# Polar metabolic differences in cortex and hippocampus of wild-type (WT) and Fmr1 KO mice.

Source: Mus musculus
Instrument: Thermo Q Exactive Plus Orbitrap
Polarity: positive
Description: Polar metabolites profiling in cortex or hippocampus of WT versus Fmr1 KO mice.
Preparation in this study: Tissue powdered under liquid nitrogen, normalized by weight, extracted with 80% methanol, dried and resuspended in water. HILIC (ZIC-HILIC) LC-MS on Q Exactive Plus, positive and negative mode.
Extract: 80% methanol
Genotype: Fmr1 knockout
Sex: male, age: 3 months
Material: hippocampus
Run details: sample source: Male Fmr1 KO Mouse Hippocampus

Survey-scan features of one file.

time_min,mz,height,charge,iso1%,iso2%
5.24,137.040,9.7e5,-,-,-
5.26,144.102,3.7e6,1,9,-
5.26,268.140,5.7e5,1,11,-
5.31,132.102,8.7e6,1,7,-
5.31,86.097,4.2e6,1,6,-
5.31,104.071,1.1e6,-,-,-
5.31,85.029,1.0e6,-,-,-
5.38,171.149,5.5e6,-,-,-
5.38,144.982,3.9e6,-,-,-
5.38,157.079,3.2e6,1,9,4
5.38,158.096,2.7e6,1,10,-
5.38,111.092,2.0e6,-,-,-
5.38,146.980,1.8e6,-,-,-
5.38,215.154,1.7e6,1,15,-
5.38,185.111,1.5e6,-,-,-
5.38,204.133,1.1e6,-,-,-
5.38,104.107,9.3e5,-,-,-
5.38,279.093,7.2e5,1,13,-
5.40,74.097,5.2e6,-,-,-
5.43,427.108,6.4e5,1,21,-
5.48,144.982,9.0e6,-,-,-
5.48,146.980,4.4e6,-,-,-
5.50,162.076,1.8e6,-,-,-
5.52,204.123,1.6e8,1,10,1
5.55,74.097,2.9e6,-,-,-
5.55,85.029,1.5e6,-,-,-
5.55,145.049,5.7e5,-,-,-
5.60,171.149,3.9e6,-,-,-
5.60,162.076,2.1e6,1,8,-
5.60,328.136,1.0e6,-,-,-
5.60,137.039,7.5e5,-,-,-
5.60,204.131,7.1e5,-,-,-
5.67,113.108,2.5e6,-,-,-
5.69,132.102,6.4e6,-,-,-
5.69,86.097,4.8e6,1,5,-
5.69,123.055,2.9e6,-,-,-
5.69,219.097,1.6e6,1,10,-
5.72,537.168,1.5e6,1,23,6
5.74,138.043,2.1e6,1,6,-
5.74,575.124,1.3e6,-,-,-
5.74,84.045,9.1e5,-,-,-
5.74,141.066,8.0e5,-,-,-
5.76,137.046,1.5e8,1,5,-
5.76,118.086,5.8e7,1,5,-
5.76,269.088,1.5e7,1,11,1
5.76,239.106,2.0e6,1,9,5
5.76,110.035,6.1e5,-,-,-
5.79,130.050,3.6e6,-,-,-
5.79,248.149,2.5e6,1,11,-
5.79,314.145,7.3e5,1,13,-
5.81,559.150,5.9e6,1,22,4
5.81,123.055,2.7e6,1,7,-
5.81,104.053,1.8e6,1,5,-
5.84,138.049,8.5e6,1,3,-
5.84,137.041,9.4e5,-,-,-
5.86,212.095,1.6e7,1,8,4
5.86,150.058,1.4e7,1,6,5
5.86,133.032,5.2e6,1,5,6
5.86,86.097,2.4e6,-,-,-
5.88,307.044,5.8e6,1,12,8
5.88,131.086,6.1e5,-,-,-
5.91,291.070,6.5e6,1,11,2
5.91,104.053,1.7e6,-,-,-
5.91,473.177,6.8e5,1,25,-
5.96,188.070,8.8e6,1,11,-
5.96,205.097,4.6e6,1,12,-
5.96,171.149,3.9e6,-,-,-
5.98,189.087,7.5e6,-,-,-
5.98,172.060,1.8e6,-,-,-
6.00,130.050,4.9e6,1,6,-
6.00,178.123,2.0e6,-,-,-
6.00,84.045,1.4e6,1,7,-
6.00,215.154,1.0e6,-,-,-
6.00,512.173,6.4e5,1,24,-
6.03,211.069,6.1e5,-,-,-
6.05,155.047,6.1e5,-,-,-
6.08,138.055,1.9e7,1,8,1
6.08,201.087,3.7e6,1,8,-
6.10,171.149,3.9e6,-,-,-
6.10,245.161,1.3e6,-,-,-
6.12,74.097,3.5e6,-,-,-
6.12,130.159,1.5e6,1,11,-
6.15,114.092,6.9e5,-,-,-
6.17,282.119,2.9e6,1,13,-
6.17,104.071,2.0e6,-,-,-
6.17,266.074,1.7e6,1,10,-
6.22,139.050,1.8e6,1,7,-
6.22,282.048,6.7e5,1,12,-
6.25,112.051,2.1e7,1,5,1
6.25,487.178,8.2e6,1,19,4
6.25,244.093,5.8e6,1,9,-
6.25,224.128,2.3e6,1,14,-
6.29,113.000,7.5e5,-,-,-
6.32,170.092,1.7e6,-,-,-
6.34,104.071,3.7e6,-,-,-
6.34,157.061,1.8e6,1,8,-
6.37,224.113,1.3e6,1,10,-
6.37,148.097,9.3e5,-,-,-
6.41,104.071,4.1e6,1,4,-
6.41,113.108,2.5e6,-,-,-
6.46,72.081,4.8e6,-,-,-
6.46,186.076,5.9e5,1,9,-
6.49,171.149,3.7e6,-,-,-
6.49,144.982,1.4e6,-,-,-
6.49,215.154,6.7e5,-,-,-
6.49,146.980,6.4e5,-,-,-
6.51,244.079,1.7e6,1,8,-
6.51,204.087,1.1e6,1,10,-
6.51,124.087,8.6e5,1,7,-
6.54,130.086,3.9e6,1,7,-
6.54,152.057,1.6e6,-,-,-
6.54,234.077,9.9e5,-,-,-
6.54,84.081,8.7e5,1,7,-
6.56,72.081,6.2e6,1,5,-
6.56,170.092,4.8e6,1,8,-
6.56,113.108,2.9e6,-,-,-
6.58,116.071,2.0e7,-,-,-
6.63,171.149,3.6e6,-,-,-
6.66,166.072,1.1e6,-,-,-
6.70,119.086,5.9e5,-,-,-
6.73,152.057,6.7e6,1,7,-
6.73,194.102,7.4e5,1,9,-
6.75,171.149,4.1e6,-,-,-
6.75,284.099,3.8e6,1,11,-
6.75,306.081,3.0e6,1,11,-
6.78,117.074,4.5e6,-,-,-
6.78,322.054,2.5e6,-,-,-
6.78,113.108,2.5e6,-,-,-
6.80,198.089,4.7e6,1,6,-
6.80,241.154,4.3e6,1,13,-
6.80,215.154,6.7e5,-,-,-
6.85,162.112,6.2e7,-,-,-
6.85,160.133,9.0e6,-,-,-
6.85,146.117,4.3e6,-,-,-
6.87,116.071,9.5e7,1,0,-
6.87,70.066,6.2e6,-,-,-
6.87,117.074,5.5e6,1,2,-
6.90,136.076,3.8e6,-,-,-
6.92,231.170,2.4e6,-,-,-
6.94,74.097,3.3e6,-,-,-
6.94,113.108,2.3e6,-,-,-
6.97,123.044,1.8e6,1,10,-
6.97,146.165,1.1e6,-,-,-
6.97,147.044,1.1e6,1,15,-
6.97,250.051,1.0e6,-,-,-
6.99,182.081,1.2e7,1,10,-
6.99,136.076,4.7e6,1,9,-
6.99,165.054,4.1e6,1,11,-
6.99,117.074,3.2e6,-,-,-
6.99,119.049,1.3e6,1,10,-
7.02,144.982,1.9e6,-,-,-
7.02,229.154,1.7e6,-,-,-
7.02,143.081,1.3e6,1,8,-
7.02,91.055,1.1e6,-,-,-
7.02,190.144,6.9e5,-,-,-
7.06,162.105,2.3e6,-,-,-
7.06,157.080,1.5e6,-,-,-
7.06,215.154,1.4e6,-,-,-
7.06,155.154,1.2e6,1,8,-
7.06,185.111,7.4e5,-,-,-
7.09,88.076,3.1e6,-,-,-
7.09,146.081,2.3e6,-,-,-
7.09,161.092,1.0e6,-,-,-
7.09,162.134,6.7e5,-,-,-
7.09,100.112,6.5e5,-,-,-
7.11,122.081,4.1e6,1,4,-
7.11,123.056,1.9e6,-,-,-
7.11,162.102,8.4e5,-,-,-
7.16,160.133,5.0e7,1,8,-
7.16,162.119,2.9e6,1,7,77
7.16,162.118,2.9e6,1,7,77
7.16,102.092,1.3e6,1,8,-
7.16,162.122,1.2e6,1,17,60
7.21,162.112,3.9e8,1,8,1
7.21,147.121,3.5e6,1,4,-
7.21,163.109,1.4e6,-,-,-
7.21,385.128,1.2e6,1,15,-
7.23,146.118,4.8e7,1,0,-
7.23,103.039,6.5e5,-,-,-
7.26,162.107,2.4e6,-,-,-
7.26,87.045,7.5e5,-,-,-
7.30,175.108,4.8e6,1,8,-
7.30,173.092,5.7e5,-,-,-
7.35,166.053,6.8e5,-,-,-
7.42,74.097,3.5e6,-,-,-
7.42,574.094,3.3e6,1,18,4
7.42,113.108,2.4e6,-,-,-
7.42,157.079,1.8e6,-,-,-
7.42,111.092,1.6e6,-,-,-
7.42,144.982,9.3e5,-,-,-
7.42,104.107,7.9e5,-,-,-
7.42,185.111,6.7e5,-,-,-
7.42,215.154,6.4e5,-,-,-
7.47,168.077,7.8e5,1,10,-
7.50,123.055,2.2e6,-,-,-
7.50,247.058,9.4e5,-,-,-
7.50,176.092,6.5e5,1,9,-
7.52,88.076,3.0e6,-,-,-
7.52,98.985,1.1e6,-,-,-
7.55,241.129,1.9e6,1,11,-
